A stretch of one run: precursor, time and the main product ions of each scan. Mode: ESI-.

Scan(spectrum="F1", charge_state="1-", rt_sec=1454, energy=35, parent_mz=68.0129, mzs=[50.0024, 65.9973, 68.0129], intensities=[40, 3, 100])

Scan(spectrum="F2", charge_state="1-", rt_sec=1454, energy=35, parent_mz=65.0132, mzs=[64.0055, 65.0133], intensities=[4, 100])

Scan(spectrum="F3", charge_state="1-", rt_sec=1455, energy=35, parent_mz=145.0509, mzs=[64.0181, 65.0133, 65.9972, 77.0133, 78.9176, 80.9156, 90.0086, 91.0289, 92.0241, 101.0596, 103.0289, 104.0240, 105.0321, 117.0446, 118.0399, 119.0239, 130.0278, 145.0510], intensities=[5, 11, 6, 15, 5, 3, 5, 10, 5, 2, 2, 10, 8, 3, 100, 5, 3, 68])

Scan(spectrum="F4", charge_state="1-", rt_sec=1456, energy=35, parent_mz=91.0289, mzs=[50.0024, 64.0180, 65.0132, 74.9894, 85.8815, 91.0289], intensities=[23, 3, 3, 7, 1, 100])

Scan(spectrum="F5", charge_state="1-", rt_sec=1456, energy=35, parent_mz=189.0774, mzs=[56.9946, 65.0133, 65.9973, 74.9925, 91.0290, 105.0446, 106.0398, 107.0238, 109.0396, 121.0395, 134.0350, 135.0190, 148.0506, 148.9609, 162.0301, 162.0664, 174.9403, 189.0775], intensities=[13, 18, 19, 20, 16, 11, 14, 10, 9, 12, 10, 9, 30, 100, 20, 25, 10, 25])

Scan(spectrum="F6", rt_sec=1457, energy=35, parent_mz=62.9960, mzs=[60.9918, 62.9961], intensities=[1, 100])

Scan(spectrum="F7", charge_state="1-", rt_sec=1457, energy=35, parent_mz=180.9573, mzs=[65.9973, 68.0129, 74.9926, 75.9934, 82.0399, 110.0348, 111.0189, 124.0506, 138.0665, 140.9646, 154.0614, 158.9753, 180.9575], intensities=[1, 1, 100, 1, 2, 1, 1, 1, 1, 47, 1, 16, 4])

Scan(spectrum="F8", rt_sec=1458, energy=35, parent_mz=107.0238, mzs=[64.0054, 64.0180, 65.0133, 65.9973, 66.0085, 79.0290, 107.0240], intensities=[11, 2, 100, 38, 5, 1, 22])

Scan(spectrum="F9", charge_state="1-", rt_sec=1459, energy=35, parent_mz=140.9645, mzs=[63.9612, 74.9925, 75.9933, 83.0238, 98.0235, 99.0188, 99.0551, 111.0189, 140.9644], intensities=[1, 100, 2, 1, 2, 1, 2, 1, 2])

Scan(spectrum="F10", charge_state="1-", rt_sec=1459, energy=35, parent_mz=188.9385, mzs=[56.9945, 59.9840, 65.0133, 65.9973, 74.9926, 91.0289, 106.0398, 107.0239, 119.0238, 121.0395, 132.0556, 134.0350, 148.0506, 148.9609, 162.0301, 162.0664, 174.9402, 188.9386], intensities=[60, 9, 17, 18, 17, 16, 15, 9, 9, 13, 9, 11, 36, 100, 21, 31, 11, 67])

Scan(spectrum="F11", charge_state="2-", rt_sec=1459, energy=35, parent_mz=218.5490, mzs=[65.0133, 65.9974, 82.0398, 83.0238, 95.0237, 109.0395, 121.0397, 122.0347, 133.0396, 134.0350, 136.0505, 137.0345, 148.0506, 149.0346, 164.0455, 191.0566, 192.0408, 192.0769], intensities=[47, 100, 60, 35, 48, 34, 61, 58, 34, 68, 43, 40, 80, 62, 36, 49, 33, 58])

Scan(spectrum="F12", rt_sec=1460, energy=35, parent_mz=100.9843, mzs=[56.9945, 57.9922, 58.0286, 59.0238, 60.9918, 73.0396, 74.9926], intensities=[100, 13, 32, 9, 51, 9, 12])

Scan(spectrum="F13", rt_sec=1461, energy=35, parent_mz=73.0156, mzs=[51.3344, 53.0125, 54.4000, 57.9922, 64.6213, 64.6999, 67.3174, 70.5544, 73.0157], intensities=[1, 1, 1, 8, 1, 1, 1, 1, 100])

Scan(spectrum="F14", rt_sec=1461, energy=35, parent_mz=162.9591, mzs=[56.9946, 60.9919, 65.0133, 65.9973, 81.0447, 82.0398, 96.9870, 106.0399, 120.0555, 121.0396, 121.0508, 122.0347, 122.9664, 136.0394, 136.0506, 140.9771, 146.0352, 162.9592], intensities=[100, 2, 4, 3, 2, 9, 2, 2, 2, 4, 9, 2, 59, 2, 7, 36, 2, 14])

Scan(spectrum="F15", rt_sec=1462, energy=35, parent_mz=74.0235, mzs=[57.9922, 59.0126, 59.9841, 74.0235], intensities=[92, 3, 9, 100])

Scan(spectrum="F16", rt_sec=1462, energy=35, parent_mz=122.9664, mzs=[56.9945, 58.0285, 59.9840, 64.0181, 65.0133, 65.9973, 66.0084, 67.0289, 68.0130, 79.0288, 80.0129, 81.0445, 82.0285, 95.0237, 95.0601, 96.0078, 96.0441, 122.9664], intensities=[100, 8, 26, 6, 45, 15, 7, 8, 16, 8, 4, 46, 16, 8, 5, 12, 8, 9])

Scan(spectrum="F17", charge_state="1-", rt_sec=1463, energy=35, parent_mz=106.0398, mzs=[64.0180, 65.0133, 65.0692, 65.9973, 73.9246, 79.0288, 93.0358, 99.9740, 106.0398], intensities=[10, 15, 1, 3, 1, 2, 1, 1, 100])

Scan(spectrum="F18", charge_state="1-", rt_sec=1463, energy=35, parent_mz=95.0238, mzs=[50.0024, 58.9707, 65.0133, 65.9973, 67.0289, 68.0129, 76.9688, 78.9176, 95.0238], intensities=[5, 2, 3, 3, 7, 36, 100, 11, 49])

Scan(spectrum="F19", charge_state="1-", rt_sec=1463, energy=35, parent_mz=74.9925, mzs=[57.9922, 58.9955, 59.9659, 72.9919, 74.9926], intensities=[3, 1, 1, 4, 100])

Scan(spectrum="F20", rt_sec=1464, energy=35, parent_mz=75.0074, mzs=[57.9923, 58.9954, 59.9661, 72.9919, 75.0075], intensities=[4, 1, 1, 6, 100])

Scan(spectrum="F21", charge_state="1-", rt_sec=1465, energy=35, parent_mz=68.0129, mzs=[50.0024, 65.9973, 68.0129], intensities=[37, 3, 100])

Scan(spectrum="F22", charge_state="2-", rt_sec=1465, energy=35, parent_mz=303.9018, mzs=[74.9925, 75.9933, 100.0027, 140.9644, 158.9753, 180.9573, 188.9387, 206.9366, 206.9490, 222.9144, 224.9473, 246.9294, 294.9034, 312.9145, 356.9031, 378.8734, 400.8675, 506.8330], intensities=[91, 7, 4, 29, 11, 26, 33, 31, 16, 4, 32, 8, 26, 12, 6, 5, 100, 11])

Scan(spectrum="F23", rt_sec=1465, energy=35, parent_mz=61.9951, mzs=[60.9919, 61.9871, 61.9952], intensities=[1, 100, 82])

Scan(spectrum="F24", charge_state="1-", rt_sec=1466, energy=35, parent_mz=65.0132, mzs=[64.0055, 65.0133], intensities=[4, 100])

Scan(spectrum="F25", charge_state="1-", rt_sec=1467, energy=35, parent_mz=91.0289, mzs=[50.0024, 51.0471, 52.0342, 64.0054, 64.0180, 65.0133, 73.8807, 74.9895, 91.0289], intensities=[28, 1, 1, 1, 6, 3, 1, 7, 100])

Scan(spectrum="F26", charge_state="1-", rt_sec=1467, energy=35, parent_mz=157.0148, mzs=[65.0133, 78.9721, 79.9799, 89.0133, 90.9701, 91.0289, 92.0494, 93.0527, 115.0290, 116.0243, 130.0400, 157.0152], intensities=[3, 1, 1, 2, 100, 1, 3, 12, 2, 1, 8, 20])

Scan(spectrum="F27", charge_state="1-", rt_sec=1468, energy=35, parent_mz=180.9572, mzs=[74.9926, 75.9934, 140.9645, 158.9752, 180.9574], intensities=[100, 2, 50, 15, 6])

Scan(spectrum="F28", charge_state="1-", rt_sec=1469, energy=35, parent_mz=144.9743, mzs=[56.9945, 65.0132, 65.9972, 66.8801, 77.0132, 100.9841, 104.0243, 105.0319, 118.0398, 127.0291, 131.8861], intensities=[24, 12, 8, 5, 18, 5, 8, 5, 100, 5, 5])

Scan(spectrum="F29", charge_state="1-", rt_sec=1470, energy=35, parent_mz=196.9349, mzs=[74.9926, 75.9932, 78.9176, 80.9155, 82.0398, 83.0238, 90.9701, 90.9902, 94.9918, 95.0238, 141.9654, 143.0242, 143.0352, 156.9422, 170.0349, 170.0716, 174.9525, 196.9350], intensities=[2, 3, 2, 2, 3, 2, 78, 3, 1, 2, 2, 2, 1, 100, 4, 2, 3, 2])

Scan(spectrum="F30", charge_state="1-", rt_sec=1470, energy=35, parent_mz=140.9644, mzs=[63.9612, 74.9925, 75.9933, 83.0237, 84.0078, 98.0235, 99.0188, 99.0551, 111.0188, 114.0086, 140.9646], intensities=[1, 100, 1, 1, 1, 1, 1, 1, 1, 1, 2])

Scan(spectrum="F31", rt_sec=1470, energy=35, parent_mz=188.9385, mzs=[56.9946, 59.9841, 105.0446, 135.0190, 148.0506, 148.9609, 162.0300, 162.0665, 162.9591, 188.9386], intensities=[95, 15, 1, 1, 2, 4, 2, 1, 6, 100])

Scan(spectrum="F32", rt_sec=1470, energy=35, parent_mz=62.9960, mzs=[62.9961], intensities=[100])

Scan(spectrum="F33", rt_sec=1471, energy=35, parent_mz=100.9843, mzs=[56.0035, 56.9945, 58.0286, 60.9919], intensities=[8, 100, 8, 42])

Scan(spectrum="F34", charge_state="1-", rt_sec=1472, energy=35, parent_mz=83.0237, mzs=[65.0133, 65.9973, 68.0004, 83.0238], intensities=[5, 2, 2, 100])

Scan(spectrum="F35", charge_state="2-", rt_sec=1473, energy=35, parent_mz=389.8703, mzs=[140.9644, 158.9749, 188.9386, 206.9494, 246.9297, 247.9307, 294.9034, 312.9145, 334.8964, 352.8941, 356.9043, 378.8732, 389.8707, 396.8838, 398.8755, 400.8677, 458.8586, 506.8313], intensities=[14, 5, 48, 24, 63, 5, 48, 29, 45, 27, 12, 44, 100, 6, 11, 77, 6, 5])

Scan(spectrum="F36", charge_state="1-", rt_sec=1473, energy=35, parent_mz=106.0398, mzs=[64.0181, 65.0133, 65.9973, 67.9026, 70.9629, 79.0289, 97.9111, 106.0399], intensities=[10, 16, 3, 1, 1, 2, 1, 100])

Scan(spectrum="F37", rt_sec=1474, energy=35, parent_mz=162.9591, mzs=[56.9946, 60.9919, 96.9870, 121.0508, 122.9664, 140.9771, 162.9592], intensities=[100, 2, 2, 1, 63, 36, 15])

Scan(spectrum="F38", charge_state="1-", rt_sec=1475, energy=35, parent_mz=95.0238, mzs=[50.0024, 58.9708, 65.0133, 65.9974, 67.0289, 68.0130, 76.9688, 78.9176, 95.0239], intensities=[6, 1, 3, 4, 7, 45, 100, 13, 59])

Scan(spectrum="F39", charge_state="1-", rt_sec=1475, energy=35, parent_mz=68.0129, mzs=[50.0024, 65.9973, 68.0129], intensities=[39, 2, 100])

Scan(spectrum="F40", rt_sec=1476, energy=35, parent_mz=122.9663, mzs=[56.9946, 59.9841, 64.9281, 65.0132, 66.0087, 67.9062, 71.9784, 79.0291, 81.0446, 81.8716, 95.0237, 111.9376, 122.9664], intensities=[100, 34, 3, 16, 3, 3, 3, 3, 11, 3, 4, 4, 13])

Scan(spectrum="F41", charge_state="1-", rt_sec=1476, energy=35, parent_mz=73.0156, mzs=[57.9922, 62.0488, 67.7895, 73.0157], intensities=[8, 2, 3, 100])

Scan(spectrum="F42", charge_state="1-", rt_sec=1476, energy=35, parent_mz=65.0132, mzs=[64.0055, 65.0133], intensities=[4, 100])

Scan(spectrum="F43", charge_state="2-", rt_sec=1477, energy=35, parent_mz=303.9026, mzs=[74.9926, 75.9934, 140.9646, 158.9752, 180.9574, 188.9387, 206.9369, 206.9493, 214.8468, 224.9475, 246.9297, 294.9035, 312.9147, 352.8950, 356.9048, 378.8732, 400.8677, 506.8322], intensities=[94, 6, 32, 10, 20, 40, 34, 14, 6, 35, 12, 31, 17, 3, 7, 4, 100, 11])

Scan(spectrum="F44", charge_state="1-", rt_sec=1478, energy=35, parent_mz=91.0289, mzs=[50.0024, 63.0339, 64.0054, 64.0181, 65.0133, 73.9558, 74.9896, 91.0289], intensities=[26, 1, 1, 4, 2, 1, 6, 100])

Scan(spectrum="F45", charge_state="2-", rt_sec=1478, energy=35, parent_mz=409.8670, mzs=[74.9925, 140.9645, 188.9386, 206.9492, 224.9476, 246.9296, 294.9033, 312.9154, 352.8941, 378.8731, 389.8705, 390.3719, 396.8821, 398.8756, 400.8676, 409.8666, 418.8661, 506.8325], intensities=[30, 12, 33, 13, 6, 43, 21, 11, 20, 31, 85, 11, 7, 10, 79, 100, 19, 7])

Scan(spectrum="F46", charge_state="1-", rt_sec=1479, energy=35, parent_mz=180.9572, mzs=[74.9925, 75.9933, 140.9645, 158.9752, 180.9573], intensities=[100, 2, 50, 16, 6])

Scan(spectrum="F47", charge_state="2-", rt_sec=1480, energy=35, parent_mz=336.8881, mzs=[74.9925, 140.9646, 158.9753, 188.9387, 190.9429, 206.9493, 208.9536, 246.9297, 247.9307, 294.9034, 296.9077, 312.9143, 314.9186, 336.8867, 358.9085, 378.8730, 400.8677, 484.8375], intensities=[8, 28, 7, 65, 28, 25, 10, 100, 8, 32, 45, 17, 25, 16, 12, 10, 62, 9])

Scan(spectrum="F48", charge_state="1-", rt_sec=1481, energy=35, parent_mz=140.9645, mzs=[56.9946, 63.9613, 74.9926, 75.9933, 83.0238, 98.0235, 99.0189, 99.0553, 111.0188, 114.0088, 140.9648], intensities=[2, 2, 100, 1, 2, 2, 1, 2, 2, 1, 2])

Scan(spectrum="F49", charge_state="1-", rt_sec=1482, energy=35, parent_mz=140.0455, mzs=[60.0079, 65.9974, 67.0289, 68.0130, 74.9926, 81.0445, 82.0398, 83.0238, 95.0239, 97.0396, 98.0234, 98.0347, 99.0188, 110.0348, 112.0391, 112.0505, 113.0345, 140.0456], intensities=[2, 3, 2, 2, 100, 2, 42, 21, 2, 5, 6, 9, 3, 5, 2, 2, 2, 14])

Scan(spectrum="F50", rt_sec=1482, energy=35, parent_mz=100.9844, mzs=[56.9946, 60.9919, 96.9958], intensities=[100, 50, 9])

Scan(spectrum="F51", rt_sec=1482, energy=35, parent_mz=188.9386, mzs=[56.9946, 59.9841, 70.9621, 114.9637, 120.9620, 141.1513, 148.0506, 162.0667, 162.9593, 188.9388], intensities=[67, 10, 1, 1, 1, 1, 2, 1, 4, 100])

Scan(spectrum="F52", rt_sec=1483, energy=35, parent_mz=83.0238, mzs=[65.0133, 65.9973, 68.0004, 83.0238], intensities=[5, 1, 2, 100])

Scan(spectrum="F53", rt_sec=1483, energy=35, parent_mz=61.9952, mzs=[60.9918, 61.9871, 61.9952], intensities=[1, 100, 98])

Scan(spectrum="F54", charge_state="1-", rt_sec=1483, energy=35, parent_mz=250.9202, mzs=[56.9945, 65.0133, 74.9925, 75.9933, 140.9645, 156.9424, 158.9752, 162.9592, 180.9572, 188.9386, 206.9372, 206.9491, 216.8448, 216.8578, 224.9478, 246.9297, 247.9310], intensities=[5, 3, 100, 8, 7, 2, 2, 1, 2, 37, 2, 16, 1, 2, 3, 9, 1])

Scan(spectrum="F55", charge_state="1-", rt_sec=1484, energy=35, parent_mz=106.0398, mzs=[64.0180, 65.0133, 65.9973, 79.0291, 106.0399], intensities=[10, 15, 2, 1, 100])

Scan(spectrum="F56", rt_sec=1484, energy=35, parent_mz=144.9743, mzs=[56.9946, 60.9918, 61.0080, 64.9769, 65.0133, 100.9844, 106.1129, 118.0398], intensities=[100, 8, 7, 7, 8, 10, 6, 58])

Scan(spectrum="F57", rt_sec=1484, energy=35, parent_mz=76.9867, mzs=[59.9840, 76.9868, 76.9901], intensities=[100, 6, 3])

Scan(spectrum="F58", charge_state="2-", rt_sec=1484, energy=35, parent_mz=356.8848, mzs=[74.9925, 140.9645, 180.9573, 188.9386, 206.9368, 206.9493, 214.5096, 224.9474, 246.9296, 294.9033, 312.9016, 312.9165, 336.8886, 356.8842, 378.8737, 400.8676, 506.8320, 612.7950], intensities=[86, 25, 10, 40, 15, 17, 11, 17, 80, 32, 20, 9, 39, 23, 12, 100, 21, 13])

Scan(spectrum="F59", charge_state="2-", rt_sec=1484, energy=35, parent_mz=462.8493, mzs=[74.9926, 140.9644, 188.9387, 206.9493, 246.9297, 294.9035, 312.9151, 352.8945, 378.8734, 394.8506, 400.8677, 429.8629, 442.8529, 443.3544, 458.8590, 462.8492, 484.8379, 506.8322], intensities=[8, 5, 22, 8, 19, 18, 7, 12, 14, 4, 57, 8, 100, 13, 12, 75, 16, 7])

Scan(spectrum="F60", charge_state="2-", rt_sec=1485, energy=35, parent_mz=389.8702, mzs=[140.9646, 188.9387, 206.9493, 215.5990, 246.9297, 294.9035, 312.9144, 334.8963, 352.8943, 356.9044, 376.8811, 378.8734, 389.8708, 396.8844, 398.8756, 400.8677, 484.8379, 506.8329], intensities=[14, 61, 25, 7, 57, 64, 41, 70, 26, 15, 5, 40, 100, 6, 8, 74, 7, 6])

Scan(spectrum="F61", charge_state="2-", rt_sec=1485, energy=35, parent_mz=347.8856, mzs=[56.9946, 59.9841, 162.9589, 188.9386, 189.9419, 206.9494, 250.9393, 268.9240, 294.9034, 295.9058, 312.9143, 347.8859, 356.9043, 400.8677, 401.8715, 506.8319], intensities=[12, 2, 5, 100, 1, 34, 1, 1, 64, 1, 32, 15, 6, 75, 2, 10])

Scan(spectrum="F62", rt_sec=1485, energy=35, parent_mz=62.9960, mzs=[62.9961], intensities=[100])

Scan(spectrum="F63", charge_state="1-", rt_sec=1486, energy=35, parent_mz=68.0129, mzs=[50.0024, 65.9973, 68.0130], intensities=[41, 3, 100])

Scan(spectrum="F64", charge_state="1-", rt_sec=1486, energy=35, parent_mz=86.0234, mzs=[57.9922, 58.0285, 59.0127, 63.0739, 64.9986, 68.0130, 80.9039, 84.0078, 86.0235], intensities=[5, 2, 3, 1, 2, 4, 1, 2, 100])

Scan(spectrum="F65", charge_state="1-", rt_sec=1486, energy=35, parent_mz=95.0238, mzs=[50.0024, 65.0133, 65.9973, 67.0289, 68.0130, 76.9688, 78.9176, 95.0239], intensities=[6, 3, 3, 8, 42, 100, 12, 56])

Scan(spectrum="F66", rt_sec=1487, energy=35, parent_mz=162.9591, mzs=[56.9946, 60.9918, 96.9870, 122.9664, 140.9771, 162.9592], intensities=[100, 1, 3, 67, 38, 15])

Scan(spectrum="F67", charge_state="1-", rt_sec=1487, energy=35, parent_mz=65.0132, mzs=[64.0055, 65.0133], intensities=[4, 100])

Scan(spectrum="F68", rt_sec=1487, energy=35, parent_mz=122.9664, mzs=[56.9946, 59.9456, 59.9841, 65.0133, 70.8989, 80.9989, 81.0444, 82.0287, 105.9963, 122.9664], intensities=[100, 3, 27, 9, 3, 3, 11, 4, 4, 10])

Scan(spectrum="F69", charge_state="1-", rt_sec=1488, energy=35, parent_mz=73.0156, mzs=[52.2598, 53.9644, 55.0509, 57.9922, 60.5516, 62.3973, 63.1665, 65.0263, 67.6394, 67.7055, 70.5874, 70.6044, 73.0157], intensities=[3, 3, 2, 7, 3, 3, 2, 2, 2, 3, 3, 3, 100])

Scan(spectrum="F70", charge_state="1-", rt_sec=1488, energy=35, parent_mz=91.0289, mzs=[50.0024, 64.0054, 64.0180, 65.0133, 70.8811, 74.9895, 91.0289], intensities=[21, 1, 5, 2, 1, 5, 100])

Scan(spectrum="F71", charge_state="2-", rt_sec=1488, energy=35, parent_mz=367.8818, mzs=[56.9946, 122.9665, 162.9592, 188.9386, 206.9494, 228.9314, 268.9247, 294.9034, 312.9144, 334.8964, 347.8858, 356.9041, 367.8820, 400.8677, 401.8705, 506.8321, 612.7974, 718.7617], intensities=[6, 2, 5, 86, 33, 11, 2, 69, 33, 41, 35, 4, 8, 100, 3, 14, 3, 2])

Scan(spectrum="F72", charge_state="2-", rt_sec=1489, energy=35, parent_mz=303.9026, mzs=[74.9926, 75.9934, 140.9646, 158.9752, 180.9573, 188.9387, 206.9368, 206.9493, 224.9475, 246.9296, 283.9064, 294.9034, 312.9144, 356.9042, 378.8727, 400.8677, 401.8710, 506.8322], intensities=[97, 5, 32, 9, 24, 38, 31, 13, 36, 11, 4, 30, 17, 6, 5, 100, 3, 11])

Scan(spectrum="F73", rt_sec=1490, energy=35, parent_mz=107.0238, mzs=[64.0055, 64.0181, 65.0133, 65.9973, 79.0289, 80.0129, 107.0239], intensities=[9, 3, 100, 39, 2, 1, 23])

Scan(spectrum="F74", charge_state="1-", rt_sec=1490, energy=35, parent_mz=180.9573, mzs=[74.9926, 75.9933, 140.9646, 158.9753, 180.9575], intensities=[100, 1, 46, 14, 5])

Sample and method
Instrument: Q Exactive
Sample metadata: method: HILIC negative mode DDA; setting: Puget Sound seawater, 8 m depth, summer; treatment: 13C7,15N-labelled homarine; material: marine particulate matter on filter; time: 12 hours; latitude and longitude as deposited: 48.15 N, 123.01 W; dose: 90 nM
Study: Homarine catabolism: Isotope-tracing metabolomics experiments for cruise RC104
